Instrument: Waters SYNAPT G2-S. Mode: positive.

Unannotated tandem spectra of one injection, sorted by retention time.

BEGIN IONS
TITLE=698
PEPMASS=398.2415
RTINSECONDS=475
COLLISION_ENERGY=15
398.241 100
END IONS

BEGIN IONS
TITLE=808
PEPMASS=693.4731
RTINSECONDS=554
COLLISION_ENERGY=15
693.473 100
691.856 1
616.876 1
525.290 1
516.375 1
184.074 6
125.000 1
END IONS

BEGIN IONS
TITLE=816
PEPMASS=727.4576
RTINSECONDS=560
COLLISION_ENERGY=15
727.458 100
712.591 2
711.476 2
695.936 2
695.431 2
688.429 2
670.329 2
670.297 2
669.314 4
669.298 2
641.342 3
605.889 3
585.488 4
552.335 2
550.786 2
547.331 2
543.332 2
526.329 3
493.266 2
341.305 2
314.271 2
298.170 2
184.073 33
165.049 2
144.078 3
125.001 5
89.060 2
85.009 2
END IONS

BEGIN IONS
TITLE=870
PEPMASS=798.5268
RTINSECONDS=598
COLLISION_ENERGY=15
798.527 100
796.525 12
741.460 4
740.457 22
739.457 43
738.453 100
737.452 12
655.464 3
615.470 4
576.509 4
521.040 3
351.217 3
185.079 5
184.075 12
184.069 5
107.085 4
END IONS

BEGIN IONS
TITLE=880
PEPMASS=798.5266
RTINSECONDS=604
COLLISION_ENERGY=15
798.536 45
798.522 34
796.540 4
796.525 10
760.746 3
743.054 4
742.435 3
741.475 4
741.454 8
741.417 5
740.670 4
740.456 18
739.455 50
739.435 25
738.452 100
737.454 15
690.460 5
614.459 10
576.497 11
575.518 3
575.499 5
494.259 3
427.688 3
320.722 4
184.073 35
86.096 4
END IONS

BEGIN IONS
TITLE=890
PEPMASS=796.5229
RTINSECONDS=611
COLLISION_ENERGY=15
796.523 100
758.568 5
740.450 3
739.464 3
739.451 4
739.436 2
738.454 23
737.450 50
615.450 2
613.454 2
577.508 2
575.504 5
184.073 7
86.096 2
END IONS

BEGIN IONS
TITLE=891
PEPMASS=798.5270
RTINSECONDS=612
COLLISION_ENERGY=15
798.524 90
796.527 19
740.435 8
739.461 22
739.444 43
738.464 31
738.449 100
737.458 4
737.433 7
723.783 6
700.992 7
616.669 5
616.468 5
615.813 5
615.454 11
614.470 5
601.676 6
579.864 5
576.501 5
549.215 5
534.312 5
528.839 5
512.747 5
481.817 4
387.695 5
317.672 7
184.074 48
162.958 5
END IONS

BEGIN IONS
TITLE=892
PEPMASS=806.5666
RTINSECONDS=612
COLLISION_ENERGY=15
806.565 86
749.504 5
748.493 16
747.489 37
625.503 11
624.503 14
623.496 46
601.514 13
185.076 5
184.074 100
146.983 16
125.001 7
86.096 10
END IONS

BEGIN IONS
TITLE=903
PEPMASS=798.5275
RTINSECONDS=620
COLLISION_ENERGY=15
798.535 56
798.520 81
796.518 10
740.450 16
739.455 44
739.439 13
738.452 100
737.446 12
615.461 5
614.464 6
576.505 5
575.496 4
184.075 5
86.095 4
END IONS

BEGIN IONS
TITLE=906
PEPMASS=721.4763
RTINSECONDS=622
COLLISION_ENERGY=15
721.472 66
699.333 4
679.920 7
659.242 4
658.730 3
619.432 5
599.492 11
598.489 21
597.589 4
597.483 100
576.510 7
576.492 7
575.510 10
575.495 9
550.906 4
542.496 4
542.483 4
515.225 4
465.237 4
368.148 3
223.191 5
167.084 5
146.983 22
73.030 3
67.057 4
END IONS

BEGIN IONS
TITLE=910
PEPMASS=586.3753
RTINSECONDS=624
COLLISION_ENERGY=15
582.324 21
572.755 25
559.694 45
559.342 100
559.014 62
558.672 40
551.033 27
547.597 43
544.388 21
534.396 21
531.781 31
523.099 44
520.477 36
516.275 73
510.518 22
447.300 22
441.945 29
440.888 36
440.036 89
435.249 54
385.274 31
383.018 24
377.219 42
339.927 33
300.231 39
257.054 34
177.112 43
169.135 26
END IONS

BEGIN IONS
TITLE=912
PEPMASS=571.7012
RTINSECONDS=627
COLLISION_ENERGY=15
543.997 42
523.120 29
516.307 11
516.157 12
515.312 100
441.796 9
369.323 20
350.187 10
313.308 26
146.095 28
104.107 35
86.098 28
END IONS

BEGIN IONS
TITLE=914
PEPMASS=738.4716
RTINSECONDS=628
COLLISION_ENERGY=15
738.470 100
600.509 2
599.501 7
439.430 1
313.280 1
313.272 1
184.072 1
END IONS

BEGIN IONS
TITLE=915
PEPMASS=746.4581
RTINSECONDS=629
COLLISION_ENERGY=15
746.458 100
739.941 1
716.460 1
712.412 1
711.431 1
710.926 1
702.412 1
698.085 1
696.551 1
679.188 1
646.920 1
635.002 1
625.519 1
623.500 2
621.497 1
615.218 1
595.192 1
507.732 1
451.739 1
428.328 1
392.738 1
385.275 1
364.259 1
339.283 1
266.281 1
260.717 1
199.092 1
146.983 1
END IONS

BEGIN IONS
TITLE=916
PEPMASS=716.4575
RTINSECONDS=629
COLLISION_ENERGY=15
716.459 100
184.076 1
END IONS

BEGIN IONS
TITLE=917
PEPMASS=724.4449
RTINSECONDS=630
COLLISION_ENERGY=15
724.445 100
716.463 1
705.197 1
694.436 3
690.779 2
690.410 3
681.916 1
680.608 1
670.757 1
667.488 1
666.493 2
666.481 5
626.987 1
620.992 1
611.321 1
590.382 2
585.148 2
582.899 1
543.507 1
543.487 2
542.494 5
542.484 5
535.628 1
502.263 1
466.504 2
412.352 1
221.136 1
146.981 2
END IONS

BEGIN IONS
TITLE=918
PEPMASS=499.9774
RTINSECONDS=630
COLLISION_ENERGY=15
484.327 97
468.894 59
403.188 62
391.679 47
378.247 53
355.140 76
300.237 59
265.275 53
254.080 100
253.043 68
236.966 68
184.071 50
173.941 65
END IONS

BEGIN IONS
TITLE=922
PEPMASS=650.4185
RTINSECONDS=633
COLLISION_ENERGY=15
650.420 100
646.293 1
645.089 1
641.714 1
631.400 1
615.894 1
615.645 1
606.404 1
597.444 1
591.994 1
580.085 2
573.578 1
538.284 1
525.350 1
523.788 1
497.854 1
484.210 1
474.077 1
461.292 1
458.930 1
446.268 1
443.831 2
438.948 1
416.207 1
273.105 1
224.270 1
220.110 1
144.078 1
END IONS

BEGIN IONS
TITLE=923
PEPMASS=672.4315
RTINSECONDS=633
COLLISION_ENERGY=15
672.432 100
662.505 7
610.594 4
606.891 8
606.702 10
566.061 4
531.891 6
528.826 5
489.080 7
483.772 5
473.155 4
419.190 7
386.667 4
362.220 4
341.311 4
334.188 4
320.963 4
219.120 4
206.080 4
179.882 4
165.050 6
161.101 9
140.068 4
125.000 4
END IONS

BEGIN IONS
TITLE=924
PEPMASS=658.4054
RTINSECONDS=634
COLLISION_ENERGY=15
658.408 100
607.486 10
601.323 9
595.994 7
592.375 27
579.853 28
574.380 7
572.302 17
530.356 10
520.410 17
519.366 20
518.236 9
516.236 7
512.589 13
435.251 7
425.799 9
423.359 8
225.221 16
194.138 14
189.163 10
177.041 7
168.061 7
165.047 22
131.102 12
128.944 7
51.008 8
END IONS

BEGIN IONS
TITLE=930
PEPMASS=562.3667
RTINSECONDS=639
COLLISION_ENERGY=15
562.366 100
504.246 11
461.328 12
460.274 16
435.248 15
337.172 17
179.072 12
177.053 32
106.064 14
END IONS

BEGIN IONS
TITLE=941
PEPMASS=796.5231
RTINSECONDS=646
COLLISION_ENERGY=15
796.519 70
794.564 5
790.560 4
769.993 3
739.442 8
738.731 4
738.459 21
737.470 6
737.445 34
703.123 3
693.612 5
681.425 3
675.521 5
674.515 6
674.500 4
673.515 25
673.502 8
652.530 4
651.526 3
522.293 3
341.774 4
184.074 100
166.064 5
146.981 3
125.001 10
86.098 7
83.089 4
END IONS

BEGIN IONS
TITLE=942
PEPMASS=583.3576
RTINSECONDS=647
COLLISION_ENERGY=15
565.517 34
545.358 34
527.307 27
424.444 100
411.303 41
311.143 29
305.282 36
264.262 25
231.210 75
131.059 43
END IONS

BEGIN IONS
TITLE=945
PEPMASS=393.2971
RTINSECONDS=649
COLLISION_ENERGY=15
393.295 100
390.079 7
384.952 9
353.992 15
343.722 5
302.845 5
282.027 6
281.175 7
281.168 11
279.970 6
279.252 17
237.220 12
235.753 11
185.998 12
155.088 9
130.023 9
53.082 5
END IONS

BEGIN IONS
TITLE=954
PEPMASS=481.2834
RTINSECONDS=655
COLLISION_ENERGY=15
481.286 9
463.402 11
442.441 18
424.322 31
423.324 100
423.312 25
423.295 9
417.237 13
414.263 10
385.184 12
341.988 40
309.197 11
189.137 13
165.047 13
END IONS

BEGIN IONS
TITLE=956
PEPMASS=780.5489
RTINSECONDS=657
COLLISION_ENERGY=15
780.546 100
778.034 4
756.886 4
755.470 6
723.475 7
722.493 8
722.476 17
721.701 4
721.489 19
721.473 37
721.462 18
641.939 4
609.575 4
600.498 5
599.492 4
598.490 26
597.487 55
597.475 28
576.518 4
576.503 11
575.503 21
465.237 4
184.073 51
177.212 5
163.148 6
146.983 16
125.001 12
67.053 5
END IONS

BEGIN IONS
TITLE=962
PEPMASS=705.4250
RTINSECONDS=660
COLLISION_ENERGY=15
705.424 100
686.830 3
685.765 8
685.748 3
685.426 6
678.170 2
676.746 8
668.399 2
657.991 3
639.998 3
632.265 3
623.868 3
590.088 2
559.289 2
551.326 3
495.261 2
437.480 2
424.272 3
300.284 4
280.951 3
184.073 3
129.983 2
110.056 4
110.046 2
109.890 2
104.860 3
103.878 2
74.903 2
END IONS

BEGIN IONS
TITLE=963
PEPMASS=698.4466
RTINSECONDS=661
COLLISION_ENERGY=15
698.451 28
696.746 57
696.486 17
693.117 45
676.749 52
676.466 24
676.411 100
676.082 52
676.053 19
671.091 22
670.744 19
666.722 18
663.690 18
663.428 15
589.887 24
584.768 14
580.424 14
566.862 16
526.061 25
518.293 16
463.256 21
421.240 23
397.964 16
334.190 16
243.117 19
133.086 18
99.872 20
89.060 25
END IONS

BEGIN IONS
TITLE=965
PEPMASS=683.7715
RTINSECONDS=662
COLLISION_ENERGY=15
683.770 35
682.073 18
672.579 19
672.075 22
662.568 29
662.061 39
661.736 100
661.726 38
661.398 37
661.384 42
658.369 18
657.412 48
657.380 33
656.395 20
656.074 19
626.734 26
613.331 19
590.055 29
555.163 18
543.393 18
523.853 19
491.339 19
389.175 25
333.189 22
200.094 18
133.084 33
100.099 20
90.938 18
END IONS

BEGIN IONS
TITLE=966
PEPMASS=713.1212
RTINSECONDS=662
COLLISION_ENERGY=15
707.122 49
697.744 29
691.409 28
691.094 100
691.078 73
690.757 51
685.439 31
685.421 74
682.735 29
671.428 46
657.749 31
656.755 34
656.069 56
642.381 42
640.168 27
623.389 64
593.758 37
591.293 33
575.498 70
575.373 26
408.251 31
372.215 28
188.982 29
155.870 28
131.069 33
109.847 27
89.060 35
81.071 32
END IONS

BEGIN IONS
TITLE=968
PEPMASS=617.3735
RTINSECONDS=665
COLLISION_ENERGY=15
617.374 100
598.141 3
598.036 3
597.711 6
597.371 15
590.029 3
551.814 3
543.840 3
517.340 3
427.301 3
421.246 7
384.312 3
337.724 3
238.130 3
199.093 3
177.114 3
176.100 3
168.792 3
157.026 3
133.090 8
89.062 3
56.067 3
56.058 3
56.047 3
56.044 3
56.039 3
56.035 3
55.896 6
END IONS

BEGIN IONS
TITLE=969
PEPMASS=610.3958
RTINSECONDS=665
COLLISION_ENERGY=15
605.051 71
583.042 47
582.826 100
582.694 95
581.311 69
558.837 63
553.545 59
534.260 47
529.410 47
527.394 65
501.365 56
498.700 51
494.882 68
442.248 48
422.243 60
421.236 70
419.225 64
401.220 56
377.223 61
377.216 56
375.197 54
333.186 85
289.159 92
272.954 47
134.091 59
80.053 52
56.042 74
56.023 60
END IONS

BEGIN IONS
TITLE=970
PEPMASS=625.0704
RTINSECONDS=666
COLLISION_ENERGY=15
619.909 47
609.290 43
603.370 81
602.706 98
602.693 41
599.372 40
598.836 38
598.039 90
597.720 39
597.703 100
597.380 56
597.366 56
588.421 36
583.037 41
570.559 41
566.675 50
565.118 41
517.247 52
501.561 41
492.178 54
485.762 37
471.244 44
455.335 35
427.981 47
411.410 38
269.246 58
148.112 43
56.022 47
END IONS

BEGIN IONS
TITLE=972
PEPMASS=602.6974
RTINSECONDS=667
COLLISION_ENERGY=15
602.693 100
587.855 11
583.851 15
583.371 49
583.042 49
583.028 25
582.699 12
579.775 6
579.000 9
574.252 11
566.261 10
553.348 17
549.297 6
543.342 7
536.606 7
481.790 11
466.225 8
465.268 5
421.233 6
386.300 13
377.218 7
266.133 9
225.881 13
215.067 8
198.974 13
181.086 9
89.061 17
83.085 6
END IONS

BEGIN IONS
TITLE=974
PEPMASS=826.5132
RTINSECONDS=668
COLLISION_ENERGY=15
826.514 100
817.039 1
816.065 1
796.513 1
184.074 3
133.087 1
END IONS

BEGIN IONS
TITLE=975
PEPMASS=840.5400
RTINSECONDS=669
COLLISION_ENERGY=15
840.540 100
831.870 1
822.218 1
818.506 1
806.528 1
806.001 2
805.513 1
805.491 3
805.005 1
804.993 1
799.038 1
797.018 1
788.469 1
774.994 1
746.084 1
745.696 1
732.653 2
718.787 1
697.508 1
693.702 1
659.533 1
659.507 1
641.667 1
637.365 1
537.396 1
184.076 2
184.069 1
157.105 1
END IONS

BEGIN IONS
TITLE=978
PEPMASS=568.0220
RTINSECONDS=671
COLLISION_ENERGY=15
568.028 100
568.015 83
549.303 17
548.551 24
546.758 20
542.861 26
538.982 33
462.134 51
446.302 36
429.299 27
294.150 41
268.770 24
119.086 25
117.089 21
END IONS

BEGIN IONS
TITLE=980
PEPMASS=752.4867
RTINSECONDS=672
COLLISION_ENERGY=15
752.939 1
752.535 1
752.487 100
751.513 1
END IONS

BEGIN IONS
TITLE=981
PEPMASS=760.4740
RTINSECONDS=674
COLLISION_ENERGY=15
760.474 100
730.479 3
730.461 1
725.445 1
725.432 4
724.430 1
720.463 2
719.458 1
717.948 2
716.949 2
695.858 1
695.448 1
694.424 1
663.846 1
627.770 1
622.495 1
622.480 2
621.484 4
444.773 1
185.079 3
184.073 30
164.013 1
164.007 1
146.877 1
125.000 1
120.966 2
86.097 2
60.082 2
END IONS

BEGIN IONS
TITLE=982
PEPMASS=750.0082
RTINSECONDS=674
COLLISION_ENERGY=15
750.011 34
742.506 8
741.586 6
719.449 6
718.448 6
717.961 13
717.944 15
717.469 23
717.448 36
717.430 8
717.078 5
716.953 89
716.932 19
716.449 100
709.454 17
708.977 11
708.961 27
708.464 39
708.450 12
701.867 6
675.065 10
605.351 9
602.553 6
515.156 6
284.298 6
232.127 7
184.076 7
89.060 8
END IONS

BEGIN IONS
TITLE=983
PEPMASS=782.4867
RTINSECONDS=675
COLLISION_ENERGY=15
782.493 9
782.482 3
185.076 5
184.074 100
125.001 6
86.097 12
END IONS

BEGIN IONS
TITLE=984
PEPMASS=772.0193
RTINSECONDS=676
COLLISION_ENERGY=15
772.022 12
766.532 9
764.512 5
739.972 5
738.956 17
738.465 12
716.943 9
708.461 9
703.930 25
703.409 11
695.431 5
687.943 11
680.917 10
671.428 5
646.496 8
646.319 10
587.510 7
581.049 7
524.349 8
507.956 8
472.328 6
338.284 11
185.078 7
184.074 100
159.121 10
121.105 5
90.977 5
86.097 6
END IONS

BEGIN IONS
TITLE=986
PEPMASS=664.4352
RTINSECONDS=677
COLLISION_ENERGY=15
664.435 100
END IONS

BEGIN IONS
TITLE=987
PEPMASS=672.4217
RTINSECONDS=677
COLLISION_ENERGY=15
672.422 100
665.476 1
642.427 2
642.412 1
629.724 1
629.547 1
629.250 1
616.017 1
571.385 1
544.330 1
486.010 1
416.782 1
390.718 1
247.186 1
133.084 1
END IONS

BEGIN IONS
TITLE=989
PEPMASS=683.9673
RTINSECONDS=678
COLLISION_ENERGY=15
669.459 21
651.409 26
650.909 39
650.419 42
650.404 100
643.924 35
643.429 17
643.412 20
642.926 67
642.425 73
642.407 24
617.500 16
610.175 32
534.087 16
510.830 18
503.321 20
495.048 16
471.335 14
463.336 18
417.178 30
342.996 16
184.989 15
181.811 16
166.095 15
161.015 14
89.062 16
89.059 31
69.071 20
END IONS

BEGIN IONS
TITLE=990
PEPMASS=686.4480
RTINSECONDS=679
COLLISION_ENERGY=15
686.445 100
683.852 5
668.445 5
651.913 12
651.415 21
643.435 12
626.714 21
621.411 34
620.407 26
606.785 8
600.626 6
590.614 5
585.443 14
577.291 5
573.305 7
571.686 16
562.389 6
487.298 8
486.273 25
473.329 12
473.323 5
420.047 10
339.289 6
243.182 6
202.950 10
184.078 7
166.060 9
124.996 6
END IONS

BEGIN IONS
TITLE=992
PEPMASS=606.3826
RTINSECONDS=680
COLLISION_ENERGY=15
606.383 100
600.838 2
576.383 2
571.494 2
563.926 2
545.233 2
541.024 2
521.740 2
517.669 2
495.037 2
493.713 2
489.712 2
400.986 2
394.841 2
383.194 2
379.272 2
372.009 3
367.826 1
348.375 2
293.810 2
293.070 2
292.815 2
279.999 2
204.035 3
177.111 2
138.912 2
89.913 2
89.059 2
END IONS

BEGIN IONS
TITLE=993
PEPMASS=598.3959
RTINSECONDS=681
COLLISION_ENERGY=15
598.397 100
549.531 1
529.356 1
457.522 1
313.278 1
83.086 1
END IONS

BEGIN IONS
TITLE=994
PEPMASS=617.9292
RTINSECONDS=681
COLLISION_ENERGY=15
588.878 69
588.676 52
585.372 94
585.356 69
584.878 90
584.365 73
577.386 48
576.376 46
571.025 52
563.638 54
550.339 48
499.368 63
498.531 54
492.314 60
472.243 67
464.251 44
413.286 69
379.211 75
365.822 58
355.849 100
353.261 58
333.184 48
307.149 77
262.246 83
250.253 44
183.137 50
132.010 63
67.072 46
END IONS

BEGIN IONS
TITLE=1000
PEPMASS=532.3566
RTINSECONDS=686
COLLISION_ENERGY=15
532.361 100
532.349 70
511.500 34
493.356 27
477.830 24
476.386 14
471.118 29
469.748 18
454.411 17
453.763 22
451.979 19
431.924 49
430.468 45
423.129 24
408.061 38
405.289 15
401.960 22
388.189 16
379.153 33
339.907 22
316.193 22
269.060 17
251.185 21
172.093 20
END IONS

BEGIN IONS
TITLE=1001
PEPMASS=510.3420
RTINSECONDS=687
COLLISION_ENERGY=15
510.342 100
481.567 24
473.930 12
467.274 16
455.192 20
427.130 17
426.856 16
356.796 12
330.220 14
289.199 11
258.139 17
202.169 30
181.019 21
123.103 11
END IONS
